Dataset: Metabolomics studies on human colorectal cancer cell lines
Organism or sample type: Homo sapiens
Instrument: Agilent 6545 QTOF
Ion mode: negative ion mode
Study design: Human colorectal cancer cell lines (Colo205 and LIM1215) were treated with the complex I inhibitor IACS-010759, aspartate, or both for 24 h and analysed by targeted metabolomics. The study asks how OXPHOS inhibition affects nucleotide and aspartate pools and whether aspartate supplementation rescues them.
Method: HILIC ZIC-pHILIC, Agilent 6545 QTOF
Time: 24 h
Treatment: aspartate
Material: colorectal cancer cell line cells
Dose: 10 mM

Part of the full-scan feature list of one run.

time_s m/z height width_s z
1011 531.155 2.4e3 16 -
1013 477.727 2.3e3 16 -
1013 123.993 1.1e4 21 -
1013 152.012 7.0e3 19 -
1013 154.030 2.2e3 8 -
1014 560.897 1.1e4 5 -
1014 366.129 7.8e3 4 -
1014 373.082 2.9e3 70 -
1014 131.035 2.2e3 16 -
1015 351.115 2.8e3 14 -
1015 122.998 9.3e3 20 -
1015 152.027 3.5e3 17 -
1015 120.053 3.3e3 9 -
1015 695.240 3.3e3 13 1
1015 191.073 2.2e3 30 -
1016 191.056 4.2e3 26 -
1016 111.001 2.1e3 20 -
1017 681.211 7.3e3 13 1
1017 351.092 5.4e3 16 -
1017 864.275 4.1e3 11 1
1017 1033.308 3.3e3 10 -
1017 842.292 2.6e3 10 1
1018 129.053 7.4e3 25 -
1018 129.019 5.6e3 24 -
1018 659.227 4.1e3 11 1
1019 329.112 1.1e4 15 -
1019 872.227 3.6e3 12 -
1019 850.246 5.0e3 11 1
1019 703.193 3.4e3 15 -
1020 168.043 9.1e3 26 1
1020 520.129 7.4e3 14 1
1020 300.069 6.1e3 21 -
1020 498.145 5.1e3 13 -
1021 328.127 3.9e3 18 -
1021 1067.044 7.1e3 22 -
1021 667.180 4.6e3 12 1
1021 100.041 4.5e3 24 -
1023 689.162 6.0e3 11 -
1023 292.133 3.7e3 18 -
1023 711.144 2.9e3 11 1
1023 292.114 7.7e3 16 -
1023 85.030 7.1e3 37 -
1023 366.130 6.6e3 14 -
1023 85.041 4.1e3 30 -
1023 1068.047 2.5e3 23 -
1023 858.195 2.4e3 10 -
1023 519.143 2.2e3 16 -
1024 293.118 9.5e3 16 1
1024 103.072 7.5e3 25 -
1024 337.082 7.1e3 14 -
1024 320.010 2.2e3 16 -
1025 359.066 4.9e3 15 -
1025 100.053 2.4e3 18 -
1025 231.004 2.2e3 10 -
1025 294.101 2.5e3 16 -
1026 359.044 9.5e3 13 -
1026 506.094 2.7e3 12 -
1027 528.080 4.8e3 12 -
1027 130.064 4.2e3 20 -
1027 427.047 3.7e3 3 -
1027 86.025 2.6e3 17 -
1028 329.107 4.0e3 5 -
1028 800.103 2.4e3 9 -
1028 330.999 2.4e3 29 -
1028 130.051 8.4e3 18 -
1028 314.116 8.3e3 16 -
1028 336.078 6.1e3 15 -
1028 336.099 3.3e3 11 -
1029 595.054 4.5e3 14 1
1029 193.035 2.5e3 27 -
1030 617.040 3.9e3 13 1
1030 484.067 3.3e3 13 -
1030 639.016 2.5e3 15 -
1030 293.042 7.8e3 11 -
1030 109.041 5.4e3 16 -
1030 175.044 4.8e3 18 -
1030 293.061 4.2e3 12 -
1030 484.061 3.8e3 9 -
1030 108.013 3.1e3 20 -
1030 483.073 2.2e3 6 -
1031 562.897 5.2e3 5 -
1031 286.060 2.9e3 19 -
1031 315.044 2.7e3 9 -
1032 325.145 7.6e3 18 -
1032 167.060 5.7e3 14 -
1032 313.112 5.0e3 14 -
1032 315.023 4.7e3 11 -
1032 109.054 2.3e3 20 -
1032 335.094 2.2e3 12 -
1032 271.059 3.1e3 11 -
1033 292.058 5.6e3 11 -
1033 313.133 2.6e3 9 -
1033 279.081 2.5e3 12 -
1033 271.079 2.3e3 9 -
1034 101.072 6.2e3 18 -
1034 122.983 3.5e3 5 -
1034 101.084 3.0e3 18 -
1034 301.064 6.3e3 9 -
1034 205.070 3.2e3 18 -
1034 292.077 2.7e3 14 -
1034 270.095 2.3e3 11 -
1035 304.070 5.5e3 13 -
1035 301.084 3.4e3 11 -
1035 271.022 3.0e3 7 -
1035 171.005 2.5e3 22 -
1035 594.070 2.4e3 14 -
1035 345.026 2.3e3 8 -
1036 573.017 4.6e3 15 1
1036 270.076 4.5e3 12 -
1036 594.994 4.5e3 17 1
1036 278.099 3.5e3 11 -
1036 470.040 2.4e3 7 -
1036 126.017 7.2e3 34 -
1036 87.009 2.7e3 27 -
1037 312.113 4.2e3 14 -
1037 448.028 3.2e3 16 -
1037 616.058 3.1e3 18 -
1037 1046.008 2.4e3 32 -
1038 448.003 6.7e3 21 1
1038 300.077 5.7e3 11 -
1038 125.023 5.1e3 20 -
1038 427.047 4.0e3 9 -
1038 326.031 2.8e3 15 -
1038 312.092 8.1e3 14 -
1039 271.003 7.6e3 18 -
1039 156.030 6.0e3 19 -
1039 120.053 3.7e3 19 -
1039 156.046 3.2e3 17 -
1040 322.061 2.6e3 13 -
1040 81.954 2.3e3 20 -
1041 331.008 3.1e3 5 -
1041 603.021 2.6e3 14 -
1042 114.033 8.0e3 23 -
1042 134.048 4.9e3 20 -
1042 428.024 3.2e3 17 -
1042 581.043 2.5e3 20 -
1042 1045.005 8.2e3 32 -
1042 418.097 2.7e3 8 -
1042 283.032 2.4e3 4 -
1043 134.035 9.4e3 20 -
1043 71.024 5.3e3 23 -
1043 265.086 3.4e3 16 -
1044 146.025 8.1e3 24 -
1044 252.014 3.9e3 12 -
1044 111.017 2.6e3 7 -
1044 878.080 2.4e3 13 -
1044 301.008 2.9e3 22 -
1044 448.034 2.9e3 11 -
1044 304.066 2.7e3 16 -
1044 436.086 2.6e3 16 -
1044 456.025 2.4e3 17 -
1044 116.007 2.3e3 18 -
1045 279.045 6.0e3 19 -
1045 487.098 5.1e3 18 1
1045 922.044 2.9e3 14 1
1045 900.062 2.8e3 15 1
1045 487.123 2.5e3 9 -
1045 309.031 2.4e3 15 -
1045 329.091 2.2e3 34 -
1046 154.012 1.1e4 21 1
1046 279.026 1.0e4 21 -
1046 775.051 1.0e4 17 -
1046 265.067 6.3e3 14 -
1046 1053.028 5.8e3 16 -
1046 257.044 3.1e3 18 -
1046 754.070 2.9e3 15 -
1046 633.069 2.8e3 21 -
1046 154.028 5.7e3 22 -
1046 267.090 5.3e3 18 -
1046 281.003 2.3e3 11 -
1047 267.071 1.2e4 18 -
1047 373.083 2.6e3 15 -
1048 753.068 1.1e4 16 -
1048 435.082 8.5e3 15 -
1048 331.007 3.1e3 11 -
1048 930.069 3.0e3 14 1
1048 776.052 2.7e3 19 1
1048 287.068 8.0e3 18 -
1048 711.048 4.7e3 20 -
1048 313.043 4.1e3 16 -
1048 401.004 3.5e3 13 -
1048 111.019 3.4e3 23 -
1048 302.553 3.1e3 21 -
1048 342.024 2.8e3 16 -
1048 709.079 2.3e3 4 -
1049 609.081 4.2e3 21 -
1049 952.080 2.2e3 4 -
1050 224.041 1.2e4 14 -
1050 563.067 2.8e3 19 -
1050 288.975 2.8e3 16 -
1050 304.062 2.4e3 7 -
1051 194.005 2.5e3 23 -
1051 302.533 5.6e3 18 -
1051 783.073 5.6e3 17 -
1051 324.031 5.3e3 16 1
1051 805.054 4.8e3 17 -
1051 306.016 2.9e3 18 -
1051 345.002 2.3e3 28 -
1052 632.069 8.4e3 20 -
1052 305.995 5.3e3 18 -
1052 238.978 3.7e3 47 -
1052 631.070 2.8e3 20 -
1053 417.094 9.5e3 3 -
1053 112.041 4.0e3 28 -
1053 494.046 2.8e3 18 -
1053 712.046 2.4e3 19 -
1053 383.970 2.4e3 14 -
1053 112.054 2.2e3 21 -
1053 797.031 2.9e3 18 1
1053 614.058 2.6e3 18 -
1054 629.057 9.5e3 20 1
1055 297.971 7.1e3 9 1
1055 709.049 4.5e3 20 -
1055 297.991 3.3e3 11 -
1055 827.036 3.3e3 15 -
1056 635.115 2.1e3 20 -
1057 125.011 9.3e3 32 -
1057 375.949 6.3e3 8 1
1057 282.038 2.8e3 26 -
1057 394.997 2.7e3 22 -
1058 321.129 3.0e3 9 -
1058 140.012 2.9e3 20 -
1058 238.127 2.2e3 18 -
1059 131.060 6.6e3 11 -
1059 756.000 4.6e3 14 1
1060 777.982 3.1e3 13 1
1060 693.994 2.5e3 17 -
1061 672.018 9.6e3 15 1
1061 237.143 4.9e3 35 -
1061 208.986 2.2e3 8 -
1061 234.923 4.1e3 6 -
1061 313.930 2.4e3 29 -
1061 331.003 2.3e3 8 -
1062 170.999 2.6e3 16 -
1062 594.961 2.4e3 87 -
1062 99.022 2.1e3 18 -
1063 236.030 2.8e3 15 -
1063 79.004 2.5e3 19 -
1063 118.064 2.3e3 27 -
1063 147.045 1.1e4 22 -
1063 215.052 4.3e3 16 -
1064 173.974 6.6e3 30 -
1065 118.051 4.3e3 26 -
1065 154.036 2.7e3 45 -
1065 103.040 2.2e3 16 -
1066 73.030 4.1e3 15 -
1066 292.911 2.9e3 20 -
1067 156.946 5.7e3 19 -
1067 129.019 5.6e3 20 -
1067 307.112 2.7e3 20 -
1067 444.996 2.3e3 39 -
1068 234.924 4.5e3 11 -
1069 60.994 9.0e3 32 -
1069 61.004 4.7e3 44 -
1069 99.009 4.0e3 14 -
1070 120.053 3.9e3 26 -
1071 129.034 3.3e3 19 -
1071 156.959 3.2e3 5 -
1071 612.793 2.1e3 22 -
1071 228.931 9.9e3 34 -
1072 440.860 4.8e3 27 -
1072 352.097 3.2e3 44 -
1073 400.890 4.0e3 11 -
1073 417.095 3.8e3 5 -
1074 400.867 8.5e3 27 -
1074 258.940 3.4e3 50 -
1074 506.831 3.4e3 23 -
1074 171.039 2.3e3 16 -
1075 334.895 9.4e3 30 -
1076 122.982 8.7e3 93 -
1076 155.066 2.2e3 10 -
1076 331.000 2.3e3 22 -
1077 334.916 4.8e3 26 -
1078 105.039 4.8e3 21 -
1078 334.125 4.3e3 17 -
1078 105.051 3.0e3 22 -
1078 334.146 2.2e3 15 -
1078 139.015 2.1e3 38 -
1079 188.956 6.9e3 34 -
1079 234.940 2.3e3 3 -
1080 189.031 3.1e3 28 -
1080 189.012 3.9e3 19 -
1080 546.822 2.3e3 24 -
1080 126.031 2.3e3 20 -
1081 74.036 6.4e3 20 -
1081 188.035 3.3e3 48 -
1081 440.883 2.5e3 21 -
1082 162.960 3.5e3 38 -
1082 278.000 3.1e3 19 -
1082 294.903 1.2e4 30 -
1082 188.017 3.5e3 18 -
1083 294.923 6.0e3 28 -
1083 144.975 2.6e3 26 -
1083 443.908 2.1e3 18 -
1084 228.949 5.3e3 34 -
1084 231.078 2.4e3 16 -
1084 231.059 4.4e3 15 -
1084 234.922 3.7e3 23 -
1085 255.232 2.6e3 102 -
1087 325.113 6.9e3 19 -
1088 322.065 4.2e3 17 -
1089 325.134 2.7e3 18 -
1090 234.926 2.7e3 5 -
1090 352.861 3.5e3 32 -
1091 322.044 7.8e3 17 -
1092 560.899 7.7e3 27 -
1092 220.936 2.2e3 64 -
1094 286.889 2.9e3 31 -
1094 264.907 2.4e3 26 -
1094 436.843 2.3e3 30 -
1094 417.096 3.8e3 6 -
1094 394.997 2.8e3 39 -
1094 118.952 2.5e3 19 -
1096 242.961 3.4e3 184 -
1097 120.053 4.4e3 20 -
1099 145.014 4.3e3 18 -
1099 388.837 2.1e3 21 -
1099 435.108 2.2e3 37 -
1100 145.029 2.6e3 16 -
1101 101.037 3.4e3 15 -
1101 231.005 2.6e3 114 -
1101 158.944 2.9e3 21 -
1101 191.018 2.5e3 22 -
1102 101.025 6.2e3 16 -
1102 417.094 5.6e3 5 -
1103 224.916 2.9e3 24 -
1103 281.003 2.7e3 49 -
1103 603.986 2.2e3 25 -
1104 103.004 9.4e3 18 -
1104 103.016 4.8e3 18 -
1105 259.022 1.1e4 32 -
1105 382.549 4.0e3 13 -
1105 852.105 2.7e3 20 1
1105 131.007 2.4e3 120 -
1107 238.978 3.8e3 40 -
1110 527.969 9.8e3 19 1
1110 549.951 5.1e3 20 1
1110 120.053 4.6e3 26 -
1111 156.959 3.0e3 5 -
1112 352.098 3.3e3 22 -
1112 571.932 2.6e3 22 -
1113 334.062 3.0e3 18 -
1115 234.926 3.7e3 9 -
1115 333.079 8.9e3 20 -
1116 259.041 4.1e3 6 -
1117 445.052 2.6e3 17 -
1118 236.988 5.3e3 21 1
1118 289.033 2.7e3 20 -
1118 111.001 2.5e3 85 -
1120 86.012 4.6e3 180 -
1120 560.898 7.2e3 12 -
1121 90.026 2.3e3 23 -
1122 135.019 8.9e3 19 -
1122 144.975 2.6e3 42 -
1122 400.891 2.8e3 34 -
1123 87.009 3.5e3 23 -
1123 237.005 2.5e3 19 -
1123 72.994 2.4e3 16 -
1123 257.925 2.4e3 25 -
1124 1054.012 3.3e3 18 1
1124 154.995 4.2e3 21 -
1124 310.876 2.2e3 16 -
1124 155.012 2.2e3 11 -
1124 204.913 2.2e3 9 -
1126 400.867 5.2e3 43 -
1126 135.033 4.1e3 21 -
1126 440.861 2.7e3 19 -
1126 350.869 2.2e3 56 -
1127 163.024 3.0e3 24 -
1127 302.927 2.2e3 164 -
1128 424.975 2.6e3 20 -
1130 402.994 8.2e3 18 -
1132 403.017 4.0e3 14 -
1134 630.991 2.8e3 19 -
1134 562.898 3.1e3 5 -
1134 603.986 2.3e3 14 -
1136 609.009 3.5e3 20 1
1136 394.998 2.5e3 32 -
1136 560.900 6.4e3 9 -
1136 587.029 5.1e3 19 -
1136 417.094 4.6e3 25 1
1136 241.011 3.2e3 22 -
1136 242.979 2.3e3 18 -
1137 128.021 3.3e3 127 -
1137 194.939 2.7e3 58 -
1140 380.014 2.4e3 20 -
1142 120.053 5.6e3 22 -
1142 444.998 2.2e3 6 -
1143 77.970 6.4e3 420 -
1145 100.986 3.0e3 41 -
1149 362.071 6.0e3 21 -
1149 260.022 2.9e3 9 -
1149 189.050 6.3e3 19 -
1149 233.942 4.7e3 39 -
1149 189.068 3.2e3 11 -
1149 260.021 2.6e3 6 -
1150 242.961 4.0e3 51 -
1151 233.924 8.5e3 41 -
1152 425.102 2.4e3 3 -
1153 560.899 5.7e3 12 -
